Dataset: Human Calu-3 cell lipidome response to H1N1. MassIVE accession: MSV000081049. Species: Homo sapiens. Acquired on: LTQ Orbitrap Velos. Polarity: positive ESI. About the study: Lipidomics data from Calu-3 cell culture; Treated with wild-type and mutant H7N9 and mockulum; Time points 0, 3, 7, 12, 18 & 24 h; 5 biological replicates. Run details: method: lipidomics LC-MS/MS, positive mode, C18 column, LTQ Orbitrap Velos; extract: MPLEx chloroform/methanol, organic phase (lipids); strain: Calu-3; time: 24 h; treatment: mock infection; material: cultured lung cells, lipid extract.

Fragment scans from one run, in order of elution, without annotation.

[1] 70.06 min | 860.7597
547.5878 7
561.5026 100
563.4881 20
573.5054 6
575.5135 67
587.5983 8
589.5704 84
601.6684 13
603.6212 10
615.6072 5
843.7542 55
860.7646 7

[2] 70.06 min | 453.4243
95.0842 64
97.1000 13
99.1153 7
109.0995 15
111.1161 7
123.1155 16
137.1307 28
155.1407 71
173.1507 15
213.1813 24
239.2345 8
244.9094 6
297.2722 6
327.0759 7
349.3387 6
352.8372 6
450.3499 7
453.4247 100

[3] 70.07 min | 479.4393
95.0844 24
97.1000 100
109.0997 16
111.1154 52
121.0995 7
123.1151 8
125.1310 7
135.1154 6
137.1303 4
155.1409 11
213.1816 6
479.4403 26

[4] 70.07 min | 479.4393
109.0421 15
111.0799 8
121.0611 8
123.0293 18
135.1203 19
137.0435 11
149.1024 13
151.1192 9
163.1923 13
165.1299 6
177.1279 7
179.1900 8
191.1693 10
197.1600 14
205.1776 7
213.1915 7
289.3437 58
307.2480 100

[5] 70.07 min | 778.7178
184.0706 100
185.0741 22
186.0749 12
654.6092 4

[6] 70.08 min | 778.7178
184.1277 88
185.1330 66
266.1658 33
370.4317 70
453.8563 100
521.7366 51
522.5330 44
524.4415 82
540.8938 49
579.0316 45
582.4066 86
644.8486 68
655.7250 50
697.4546 51
719.3281 48
720.7512 40
760.7751 33
761.3811 64

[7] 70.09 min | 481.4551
99.0681 31
109.1138 18
111.1103 16
113.0603 31
137.1237 28
141.0878 37
155.1695 53
169.0838 59
183.2049 36
225.1558 100
241.2868 46
263.1161 22
281.2347 83
289.3176 23
291.3434 29
307.3251 24
308.2528 59
309.3222 70

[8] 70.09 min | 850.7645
95.0843 16
97.1001 9
109.0997 12
123.1154 10
135.1149 10
146.9797 18
184.0706 100
265.2480 9
400.9930 9
549.4772 11
550.4818 25
551.4902 41
576.4979 9
577.5076 51
578.5129 9
579.5167 14
605.5359 8
791.5813 14

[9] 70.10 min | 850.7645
537.4736 64
538.5308 100
549.6915 5
551.5099 21
565.6600 4
567.5193 5
569.5544 10
571.5621 8
573.6178 10
577.5363 19
578.4681 7
579.6351 5
595.6140 14
599.5396 17
623.6708 5
626.5328 11
791.7063 32
833.8514 12

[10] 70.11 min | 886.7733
95.0844 37
97.1000 14
107.0842 9
109.0998 26
121.0996 21
123.1153 17
135.1150 23
137.1305 9
149.1305 13
184.0708 100
251.2335 15
263.2336 16
265.2492 16
573.4818 10
587.4952 93
589.5105 89
601.5108 81
615.5269 18

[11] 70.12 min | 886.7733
420.3935 23
447.4959 31
573.6008 18
578.7095 56
587.6537 90
601.6470 77
603.6284 35
604.9761 23
606.7779 35
630.6790 39
631.6539 42
633.3972 19
705.5608 20
750.8998 36
844.8666 49
868.1969 42
868.9626 100
869.8208 89

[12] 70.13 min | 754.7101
363.2612 12
364.2788 28
365.4283 11
391.3655 9
392.3472 46
480.8361 9
481.4990 15
495.5385 28
509.6169 13
571.5598 13
613.7033 54
695.5137 100
696.7589 18
711.6259 19
722.4604 10
736.0586 32
736.7297 50
737.6871 44

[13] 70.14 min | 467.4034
95.0844 96
97.1000 15
109.0998 39
111.1157 6
123.1153 22
137.1306 27
155.1410 53
239.2337 14
467.4021 100

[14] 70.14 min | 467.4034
109.1426 8
123.1052 15
137.1168 20
155.1311 60
183.0720 18
211.1914 10
221.1926 4
239.1632 100
295.2963 5
299.1913 5
409.0517 12
423.3491 5
449.4176 14
455.1223 5
459.2873 14

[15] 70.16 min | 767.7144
437.0973 17
447.4393 16
526.4899 15
539.4448 20
553.4010 25
566.4702 28
604.7736 21
622.0161 30
626.7644 19
643.9122 22
654.5887 19
683.7126 15
708.5352 24
711.6613 33
725.7241 23
749.6594 100
750.7457 21
751.7466 19

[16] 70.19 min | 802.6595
183.9838 100
296.1200 13
504.6136 8
532.5590 9
533.7690 10
536.4620 14
549.2479 14
550.2728 11
560.7159 13
562.2843 6
563.6909 6
574.5179 11
602.4845 9
614.4128 7
635.1251 9
728.9941 9
767.4646 8
784.7944 21

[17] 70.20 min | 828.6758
184.0488 69
264.3116 7
323.1336 9
544.6594 12
545.6854 10
546.6412 18
551.5031 9
571.5208 12
572.6858 23
573.8574 6
575.4928 58
576.3995 100
586.6216 7
594.4935 9
600.6699 36
627.6121 6
687.9813 7
811.4989 6

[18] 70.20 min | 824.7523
95.0843 14
97.0999 7
109.0997 9
123.1151 6
146.9798 8
184.0705 100
523.4633 8
524.4675 30
525.4706 25
549.4785 9
550.4829 29
551.4869 37
552.4976 5
577.5076 6
578.5140 23
579.5166 31
619.5927 5
765.5634 12

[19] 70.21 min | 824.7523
184.0504 4
496.6669 5
522.4556 5
523.4993 31
524.5122 97
525.5025 85
549.4924 26
550.5467 79
551.5388 100
552.5037 17
553.5616 18
565.6408 5
577.5964 15
578.5970 82
579.5656 89
607.6575 6
765.5801 32
807.8008 38

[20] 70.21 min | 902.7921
91.0530 7
93.0687 13
95.0844 55
96.0877 7
97.0999 23
107.0841 13
109.0998 32
111.1155 11
121.0996 30
123.1156 14
124.9978 7
135.1149 28
146.9799 8
149.1304 11
184.0708 100
247.2393 8
265.2491 15
603.5234 32

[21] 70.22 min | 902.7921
563.5933 16
564.5902 30
571.4154 7
590.6445 9
599.5002 21
601.5231 12
602.5204 17
603.5618 100
604.5258 9
605.5768 10
621.5685 40
623.5032 13
625.5238 8
629.5822 7
647.5203 27
649.5463 8
843.7067 16
885.7516 71

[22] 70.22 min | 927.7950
95.0844 100
109.0998 62
121.0995 65
123.1152 37
135.1150 49
184.0706 58
265.2490 33
340.2889 30
351.2253 34
577.5081 87
599.4904 47
602.5144 31
604.5252 40
627.5181 62
628.5231 91
630.5424 36
645.4762 60
671.4914 64

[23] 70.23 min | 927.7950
577.5830 9
599.5775 19
600.5249 6
602.6173 6
603.5861 5
604.6099 8
605.6262 12
606.6213 6
627.6895 11
628.6260 13
629.6840 5
630.7281 7
645.5523 17
646.5698 5
671.6251 15
892.8350 8
909.7683 11
910.8696 100

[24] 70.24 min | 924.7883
93.0689 28
95.0845 66
109.1000 46
121.0997 48
123.1153 28
133.0996 24
135.1152 41
184.0709 28
265.2494 34
339.2852 47
575.4966 46
577.5131 30
601.5122 34
603.5268 64
625.5103 100
627.5266 33
651.5252 28
653.5407 25

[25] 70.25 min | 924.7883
575.5669 14
577.5863 13
578.6259 4
601.5387 8
603.5995 30
625.5686 31
627.5889 9
651.5726 10
653.6700 8
889.8173 6
907.7971 100

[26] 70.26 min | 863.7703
563.6138 24
564.6604 38
565.5851 31
577.7272 29
581.5804 22
583.5332 100
585.5288 85
590.6793 33
591.5962 28
597.5477 85
599.5317 21
608.9504 25
609.6493 64
611.5820 30
625.6581 27
805.6599 39
846.8749 33
847.8690 52

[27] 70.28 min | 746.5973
184.0235 100
508.5561 4
728.0254 10

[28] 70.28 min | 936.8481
95.0843 17
97.1000 7
107.0845 7
109.0997 13
121.0995 14
123.1152 8
131.0839 6
133.0999 6
135.1149 10
145.0990 6
159.1146 6
184.0706 16
265.2486 7
283.2591 51
311.2901 100
589.5089 14
591.5247 16
637.5101 8

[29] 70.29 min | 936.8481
283.3250 75
311.2245 100
589.6886 23
591.7365 25
607.6124 26
637.6614 16
654.6144 15
658.7415 15
659.6914 18
667.7106 26
839.0348 15
880.1093 27
893.0594 27
899.8677 17
909.9675 17
918.8386 89
919.8629 67
926.1282 20

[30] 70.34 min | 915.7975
95.0844 1
109.0996 1
121.0993 1
135.1147 1
184.0707 11
185.0742 1
604.5349 1
615.5129 1
616.5155 1
618.5458 1
633.5338 8
634.5391 1
659.5500 6
660.5524 1
661.5672 1
915.7861 100

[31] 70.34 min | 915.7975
291.2637 7
487.3813 6
548.4963 7
577.7304 17
585.6669 5
605.5397 11
615.4750 7
616.7081 12
631.6144 5
633.5078 100
634.7223 72
635.7615 11
648.6174 16
659.7380 62
660.7434 27
856.3859 6
879.9875 7
908.7212 8

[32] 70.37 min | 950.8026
93.0687 21
95.0844 46
105.0685 17
107.0842 18
109.0998 28
119.0840 18
121.0996 35
131.0839 23
133.0993 17
135.1150 34
145.0992 18
149.1304 18
265.2489 35
313.2483 18
339.2845 25
601.5110 23
603.5261 72
651.5250 100

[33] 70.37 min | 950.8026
601.5725 10
603.5773 38
651.5714 60
653.6277 6
915.8281 6
933.7936 100

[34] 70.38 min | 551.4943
93.0689 9
95.0845 100
96.0878 15
97.1001 30
98.1034 5
107.0843 7
109.0999 58
110.1033 9
111.1156 10
121.0997 17
122.1031 7
123.1154 28
124.1187 5
135.1151 13
136.1186 6
137.1308 10
239.2336 6
551.4910 10

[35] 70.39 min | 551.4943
123.0975 4
137.0913 5
211.1717 6
212.1203 4
221.1721 4
237.1676 5
238.1305 5
239.1418 24
240.2659 4
248.2548 2
266.2095 11
267.3144 3
313.3006 3
322.3355 3
476.5116 2
477.5390 3
495.3491 13
551.4960 100

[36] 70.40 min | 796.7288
95.0844 15
109.0997 15
123.1156 7
184.0707 8
211.2015 5
239.2334 13
495.4333 10
523.4648 100
551.4950 53
579.5240 7

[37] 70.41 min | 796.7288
495.5571 12
523.6257 100
537.4458 8
551.5990 49
579.6532 9
674.6405 5

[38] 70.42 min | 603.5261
93.0688 22
95.0845 100
97.1001 57
107.0843 22
109.0999 66
111.1155 27
121.0997 69
123.1154 26
135.1151 69
137.1307 11
149.1305 34
151.1462 11
153.1254 8
163.1461 13
165.1616 12
247.2388 25
265.2492 44
603.5265 78

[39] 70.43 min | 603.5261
135.0728 5
149.1421 4
163.0675 4
247.1811 24
265.2098 100
321.2561 28
339.2508 24
529.5154 20
547.5669 5

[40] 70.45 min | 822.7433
95.0843 21
97.1000 8
109.0999 16
111.1152 6
121.0999 5
123.1155 10
135.1158 5
137.1306 5
211.2025 6
239.2335 14
265.2501 8
313.2707 5
521.4500 4
523.4644 62
549.4802 100
551.4957 27
577.5109 57

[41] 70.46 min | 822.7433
521.4500 7
523.4923 87
549.4985 100
551.5392 41
577.5751 67
805.7524 15

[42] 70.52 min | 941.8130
213.1087 34
294.7946 38
603.5829 46
606.6194 40
623.6212 39
658.5089 94
659.5438 96
660.4050 53
685.6570 100
686.5262 60
687.6187 61
725.7007 40
829.7986 52
845.0157 69
909.7264 41
922.9039 88
923.9890 87
924.9041 50

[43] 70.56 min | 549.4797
93.0688 5
95.0845 46
97.1001 20
107.0843 5
109.0999 32
111.1156 11
121.0997 23
123.1154 19
135.1151 21
137.1307 12
149.1306 9
151.1461 4
211.2027 8
219.2078 9
237.2183 12
239.2337 9
265.2492 7
549.4805 100

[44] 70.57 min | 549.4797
121.0912 10
123.0467 12
135.0399 17
137.0419 10
149.0595 13
151.1107 6
163.1982 6
211.1387 25
219.1729 28
237.1810 69
239.1875 43
247.2068 12
265.2066 60
285.2474 16
293.2352 11
313.2527 100
321.2022 11
475.5536 15

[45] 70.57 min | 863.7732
311.2577 14
535.5100 49
536.5615 4
563.5026 66
564.5154 100
565.4337 5
575.5487 9
576.5588 11
578.4903 8
590.5712 5
591.5860 10
592.5804 14
603.5050 8
604.5770 41
609.6154 12
621.5802 8
845.8369 10
846.8073 26

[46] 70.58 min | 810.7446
509.5767 6
523.6003 37
537.5031 100
551.5405 51
565.6559 30

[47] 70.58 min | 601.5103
135.0562 11
149.0694 11
163.1031 13
175.0416 8
245.1607 19
247.2196 18
263.2069 58
265.2521 62
301.2487 11
319.2560 100
321.2549 19
335.2650 7
337.2562 19
339.2570 41
509.5993 17
527.5172 38
545.5985 37
583.5507 13

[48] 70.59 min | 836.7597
299.1838 67
360.8792 15
390.1729 21
441.4640 43
485.1060 26
517.5084 95
583.5792 100
633.3277 50
809.4811 34

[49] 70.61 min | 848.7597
95.0844 23
97.1001 7
109.0999 17
121.0995 10
123.1154 12
135.1148 7
137.1305 7
237.2180 9
239.2335 13
263.2332 6
265.2490 11
313.2707 6
547.4636 8
549.4800 65
551.4952 33
575.4958 100
577.5103 50
603.5243 14

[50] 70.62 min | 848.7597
523.5564 6
547.4902 6
549.5374 72
551.5051 50
575.5041 100
577.5080 76
603.6319 15
831.8207 19

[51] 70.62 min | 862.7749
95.0844 16
97.1000 8
109.0998 13
111.1154 6
121.0995 7
123.1154 8
135.1150 9
137.1307 5
149.1302 4
247.2387 5
265.2490 16
549.4814 4
563.4950 100
575.4960 19
577.5112 9
589.5095 9
591.5254 19
603.5256 34

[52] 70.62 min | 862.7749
549.4981 4
563.5450 100
575.5845 18
577.5473 9
589.5646 12
591.5925 19
603.5394 40
845.8157 23

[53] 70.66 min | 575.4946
93.0689 9
95.0845 50
97.1001 18
107.0843 10
109.1000 34
111.1156 7
121.0998 27
123.1154 23
135.1152 23
137.1308 13
149.1306 13
163.1461 8
219.2078 6
237.2184 8
239.2339 7
263.2337 14
265.2494 8
575.4964 100

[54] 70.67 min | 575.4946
135.1008 13
149.0863 11
163.1748 11
219.1747 18
237.1886 52
239.1985 28
245.1881 23
247.2391 11
263.1933 53
265.2202 54
293.2798 8
301.3026 10
311.3380 21
313.2931 74
319.2489 100
321.3378 14
339.2752 78
501.5621 29

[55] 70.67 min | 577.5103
93.0689 6
95.0845 51
97.1001 24
107.0843 6
109.0999 37
111.1156 11
121.0997 20
123.1154 18
135.1151 20
137.1308 9
149.1306 10
151.1461 5
163.1461 4
165.1617 5
239.2338 13
247.2389 9
265.2493 18
577.5107 100

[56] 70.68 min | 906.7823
184.0706 100
185.0744 9
602.5143 10
603.5193 11
604.5288 5
605.5336 5
623.4893 4
624.4956 13
625.5005 14
626.5081 6

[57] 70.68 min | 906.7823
599.5858 8
600.6044 12
601.6102 6
602.6017 4
603.6248 5
623.6036 44
624.6055 100
625.5808 62
626.5880 52
627.5944 15
649.6075 6
650.6238 11
651.5923 10

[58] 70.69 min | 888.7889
95.0844 19
97.1000 9
109.0998 15
111.1154 6
121.0996 12
123.1153 7
135.1149 14
149.1304 6
184.0704 8
247.2384 5
251.2333 7
265.2490 18
575.4963 12
589.5099 100
591.5252 12
601.5103 11
603.5258 41
617.5415 12

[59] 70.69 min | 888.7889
314.2471 20
323.1942 21
384.4240 22
411.3400 19
547.4253 24
561.5757 80
589.6910 100
605.6311 22
606.7356 47
621.6722 20
631.6377 20
636.5505 29
767.6212 34
827.8628 28
829.0056 33
866.9927 20
870.0497 33
871.7554 42

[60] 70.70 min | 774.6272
184.0274 100
482.4557 4
522.8040 4
576.7645 4
731.6711 9
757.0955 6

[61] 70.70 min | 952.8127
91.0532 32
93.0687 37
95.0844 100
97.1000 35
105.0686 27
107.0842 35
109.0999 70
119.0841 30
121.0996 71
123.1153 37
133.0994 33
135.1150 63
149.1305 32
265.2491 45
603.5261 44
604.5294 52
605.5331 58
653.5380 86

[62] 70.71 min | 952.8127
314.0594 4
548.5633 8
574.5238 4
601.6040 6
603.6658 17
604.5846 26
605.5967 30
607.6902 5
627.5977 7
629.5221 9
631.6127 5
653.6496 23
917.8636 6
933.9723 6
935.7679 100

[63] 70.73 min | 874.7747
549.5745 16
551.5479 16
573.5563 13
575.5716 100
577.6014 96
579.7257 4
601.5869 98
603.6060 39
629.6700 7
839.7863 15
857.8474 91

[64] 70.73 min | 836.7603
95.0844 23
97.1000 9
109.0999 16
111.1156 5
121.0996 6
123.1154 9
135.1152 7
137.1307 5
239.2339 13
265.2486 9
523.4645 12
537.4797 56
549.4803 15
551.4948 32
563.4950 100
565.5104 7
577.5110 41
591.5260 24

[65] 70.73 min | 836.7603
523.5461 18
537.5980 46
549.5610 20
551.6075 34
563.5925 100
565.6953 14
577.5994 46
591.5384 17
819.7726 19

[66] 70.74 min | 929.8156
95.0845 61
97.1000 23
109.1000 44
110.1032 21
121.0995 40
135.1155 23
184.0706 22
265.2493 28
599.4911 23
601.4955 27
603.5240 28
604.5249 49
605.5323 34
628.5268 28
629.5348 99
630.5414 100
631.5493 30
632.5464 27

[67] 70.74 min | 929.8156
599.5609 6
601.5574 6
602.5683 7
603.5730 10
604.5662 15
605.5869 10
606.6491 6
628.6500 12
629.5970 27
630.5999 33
631.5855 6
632.6291 8
647.5717 5
894.9141 10
911.9753 10
912.8651 100

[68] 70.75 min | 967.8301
345.4200 13
563.5789 19
589.6961 12
639.5768 13
659.6348 20
661.6210 14
683.7488 14
684.7124 32
685.6620 18
686.6558 15
711.5630 35
910.3721 11
911.8958 12
923.0978 15
925.9473 15
949.1128 81
950.0974 100
962.5701 12

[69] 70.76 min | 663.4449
161.1786 6
237.1673 4
350.3631 6
397.2999 6
423.3052 9
426.2740 10
551.3500 16
579.6989 6
607.4894 100
643.0791 9
646.3318 6

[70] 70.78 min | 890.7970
95.0843 27
97.1001 15
109.0998 15
121.0997 18
123.1148 13
135.1152 19
184.0708 13
265.2479 19
266.2521 15
576.4966 13
577.5062 11
589.5104 29
590.5143 94
591.5169 100
603.5200 13
604.5297 40
605.5324 50
619.5509 16

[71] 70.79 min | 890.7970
562.6289 6
576.6879 7
577.5210 8
589.5450 23
590.5712 66
591.5759 100
592.7385 4
593.7225 7
603.6168 6
604.6243 53
605.6704 41
617.6559 5
618.6957 6
619.6843 10
647.6250 5
872.9240 5
873.9141 49

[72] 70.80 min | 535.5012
93.0687 4
95.0843 43
97.1000 100
109.0998 29
111.1154 49
121.0995 14
123.1152 16
125.1308 11
135.1151 14
137.1307 10
149.1303 8
211.2026 8
219.2078 5
237.2178 7

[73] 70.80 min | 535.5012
123.1441 11
135.1141 12
149.1797 24
163.1486 7
165.1130 7
169.1870 6
177.1041 9
191.2130 12
205.2219 7
225.2550 15
263.3222 7
269.2393 16
279.2276 7
281.3078 17
289.3014 54
307.2942 100
517.3342 7
535.5090 52

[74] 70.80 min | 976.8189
91.0532 22
93.0688 21
95.0844 49
97.1000 24
105.0686 18
107.0842 19
109.0998 33
119.0841 19
121.0996 36
123.1152 18
131.0838 22
133.0994 20
135.1150 27
149.1305 17
265.2490 17
631.5569 100
649.5099 30
677.5392 26
